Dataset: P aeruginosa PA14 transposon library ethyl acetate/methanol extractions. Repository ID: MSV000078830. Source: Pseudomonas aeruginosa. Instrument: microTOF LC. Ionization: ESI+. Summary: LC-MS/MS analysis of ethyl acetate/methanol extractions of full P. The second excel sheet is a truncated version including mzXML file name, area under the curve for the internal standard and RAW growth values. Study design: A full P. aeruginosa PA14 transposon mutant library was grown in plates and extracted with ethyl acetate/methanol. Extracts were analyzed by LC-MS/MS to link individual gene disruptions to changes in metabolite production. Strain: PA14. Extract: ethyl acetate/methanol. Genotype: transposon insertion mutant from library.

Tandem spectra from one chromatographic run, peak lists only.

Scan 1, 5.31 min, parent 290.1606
<pre>
81.071 (8%)
173.077 (7%)
175.065 (18%)
188.067 (21%)
203.092 (8%)
209.076 (8%)
227.095 (12%)
245.098 (22%)
263.119 (10%)
288.198 (100%)
</pre>

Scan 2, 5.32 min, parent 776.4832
<pre>
281.131 (15%)
378.758 (18%)
391.170 (17%)
409.171 (18%)
433.265 (21%)
451.292 (40%)
543.277 (34%)
544.294 (21%)
561.296 (100%)
562.293 (23%)
</pre>

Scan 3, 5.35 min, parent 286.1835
<pre>
175.060 (27%)
186.056 (31%)
187.053 (7%)
188.074 (8%)
200.068 (7%)
201.081 (6%)
202.082 (7%)
260.917 (7%)
284.334 (27%)
286.185 (100%)
</pre>

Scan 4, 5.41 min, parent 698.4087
<pre>
85.029 (39%)
169.046 (26%)
171.068 (23%)
203.026 (29%)
315.110 (82%)
333.123 (49%)
409.295 (100%)
503.244 (61%)
537.229 (38%)
555.350 (69%)
</pre>

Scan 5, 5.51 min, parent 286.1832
<pre>
174.051 (25%)
175.064 (100%)
176.905 (16%)
186.053 (92%)
187.064 (14%)
188.071 (21%)
199.048 (17%)
202.085 (19%)
284.316 (20%)
286.186 (97%)
</pre>

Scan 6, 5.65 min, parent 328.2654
<pre>
159.067 (23%)
160.074 (4%)
172.077 (17%)
173.086 (4%)
184.076 (15%)
185.090 (10%)
186.094 (4%)
203.061 (4%)
326.248 (35%)
328.265 (100%)
</pre>

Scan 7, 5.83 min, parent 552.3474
<pre>
153.134 (19%)
181.160 (25%)
211.136 (38%)
212.122 (18%)
245.113 (35%)
263.042 (24%)
273.134 (19%)
357.186 (63%)
409.291 (100%)
443.280 (18%)
</pre>

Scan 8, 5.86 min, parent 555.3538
<pre>
211.134 (66%)
239.158 (12%)
283.265 (12%)
340.329 (18%)
357.194 (32%)
385.224 (20%)
386.217 (13%)
409.290 (56%)
410.298 (14%)
555.358 (100%)
</pre>

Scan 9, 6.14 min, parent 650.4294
<pre>
80.058 (18%)
144.083 (15%)
166.096 (19%)
290.162 (10%)
294.259 (11%)
391.289 (9%)
455.341 (10%)
581.260 (10%)
647.435 (11%)
650.422 (100%)
</pre>

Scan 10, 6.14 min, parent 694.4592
<pre>
162.022 (8%)
177.117 (10%)
221.131 (7%)
243.121 (7%)
331.227 (7%)
338.083 (8%)
371.228 (8%)
386.262 (7%)
516.291 (7%)
694.451 (100%)
</pre>

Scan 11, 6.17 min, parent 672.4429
<pre>
84.094 (9%)
140.079 (7%)
166.096 (7%)
251.056 (9%)
267.131 (8%)
333.190 (8%)
469.147 (9%)
471.331 (9%)
577.241 (7%)
672.440 (100%)
</pre>

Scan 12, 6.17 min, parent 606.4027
<pre>
215.134 (5%)
235.147 (7%)
375.280 (10%)
375.886 (6%)
399.324 (7%)
409.283 (6%)
526.318 (8%)
603.409 (11%)
604.419 (7%)
606.400 (100%)
</pre>

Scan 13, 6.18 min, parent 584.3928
<pre>
102.091 (8%)
144.083 (9%)
177.108 (10%)
247.073 (7%)
251.066 (8%)
289.164 (9%)
527.313 (8%)
544.395 (8%)
581.878 (15%)
584.385 (100%)
</pre>

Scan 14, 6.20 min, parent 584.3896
<pre>
219.183 (7%)
237.165 (8%)
311.298 (12%)
313.287 (8%)
321.222 (7%)
368.356 (29%)
453.227 (8%)
475.227 (10%)
582.436 (9%)
584.384 (100%)
</pre>

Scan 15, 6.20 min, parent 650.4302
<pre>
210.106 (13%)
271.136 (12%)
309.283 (8%)
485.116 (12%)
541.131 (9%)
565.645 (8%)
592.889 (10%)
621.377 (8%)
648.503 (9%)
650.422 (100%)
</pre>

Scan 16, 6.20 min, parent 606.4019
<pre>
89.045 (6%)
124.088 (7%)
143.082 (6%)
185.033 (7%)
369.205 (5%)
407.201 (7%)
465.261 (5%)
584.939 (6%)
603.383 (9%)
606.400 (100%)
</pre>

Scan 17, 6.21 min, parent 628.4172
<pre>
144.083 (7%)
177.108 (7%)
210.106 (8%)
220.124 (7%)
221.140 (9%)
317.078 (8%)
365.211 (9%)
562.754 (7%)
626.408 (8%)
628.410 (100%)
</pre>

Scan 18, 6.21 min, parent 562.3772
<pre>
80.058 (10%)
139.107 (6%)
179.133 (6%)
239.033 (6%)
243.131 (10%)
259.077 (6%)
288.904 (10%)
491.214 (5%)
560.406 (10%)
562.369 (100%)
</pre>

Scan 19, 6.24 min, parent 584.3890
<pre>
125.105 (5%)
212.915 (6%)
216.183 (6%)
219.164 (5%)
233.079 (6%)
311.294 (18%)
368.355 (19%)
392.173 (5%)
394.379 (6%)
584.386 (100%)
</pre>

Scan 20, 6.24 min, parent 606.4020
<pre>
98.062 (4%)
124.081 (5%)
172.114 (4%)
177.127 (4%)
261.123 (5%)
329.304 (4%)
399.273 (3%)
486.352 (4%)
549.093 (4%)
606.399 (100%)
</pre>

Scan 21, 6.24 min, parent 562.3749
<pre>
133.085 (4%)
177.108 (5%)
181.160 (4%)
196.083 (5%)
299.255 (5%)
333.195 (6%)
482.032 (5%)
559.374 (9%)
560.367 (9%)
562.368 (100%)
</pre>

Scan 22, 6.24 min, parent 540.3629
<pre>
89.063 (67%)
134.094 (83%)
270.192 (64%)
302.694 (97%)
306.900 (89%)
336.362 (72%)
356.818 (78%)
459.806 (86%)
497.307 (94%)
537.361 (100%)
</pre>

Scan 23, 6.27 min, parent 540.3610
<pre>
133.085 (5%)
144.091 (6%)
167.100 (4%)
199.094 (4%)
211.087 (4%)
214.117 (5%)
278.097 (4%)
289.153 (5%)
537.845 (5%)
540.360 (100%)
</pre>

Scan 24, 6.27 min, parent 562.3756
<pre>
89.057 (9%)
134.087 (5%)
175.095 (4%)
204.098 (5%)
227.210 (5%)
333.190 (4%)
559.388 (5%)
559.871 (4%)
560.428 (4%)
562.370 (100%)
</pre>

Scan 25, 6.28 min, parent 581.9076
<pre>
102.072 (38%)
123.117 (52%)
289.157 (32%)
368.355 (100%)
369.348 (36%)
385.211 (38%)
421.236 (32%)
427.245 (33%)
437.332 (47%)
473.035 (30%)
</pre>

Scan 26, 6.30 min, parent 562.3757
<pre>
133.085 (2%)
163.154 (8%)
181.162 (10%)
189.166 (3%)
303.005 (3%)
327.964 (2%)
414.159 (3%)
492.218 (2%)
559.421 (3%)
562.371 (100%)
</pre>

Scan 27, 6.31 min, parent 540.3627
<pre>
155.105 (6%)
165.153 (5%)
257.142 (5%)
275.214 (9%)
483.223 (5%)
499.357 (11%)
525.281 (8%)
537.333 (8%)
537.831 (6%)
540.360 (100%)
</pre>

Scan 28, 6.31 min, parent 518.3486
<pre>
315.163 (5%)
359.291 (6%)
431.181 (5%)
442.330 (5%)
479.266 (6%)
512.504 (6%)
515.381 (5%)
515.854 (10%)
516.842 (6%)
518.343 (100%)
</pre>

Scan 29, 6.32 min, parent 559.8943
<pre>
97.099 (60%)
163.147 (69%)
166.088 (87%)
199.166 (100%)
221.141 (62%)
265.156 (69%)
300.227 (58%)
459.178 (60%)
467.368 (71%)
555.400 (58%)
</pre>

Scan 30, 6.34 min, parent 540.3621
<pre>
105.069 (2%)
112.054 (2%)
211.198 (2%)
218.099 (2%)
226.135 (2%)
451.980 (2%)
471.353 (2%)
499.376 (2%)
527.064 (3%)
540.357 (100%)
</pre>
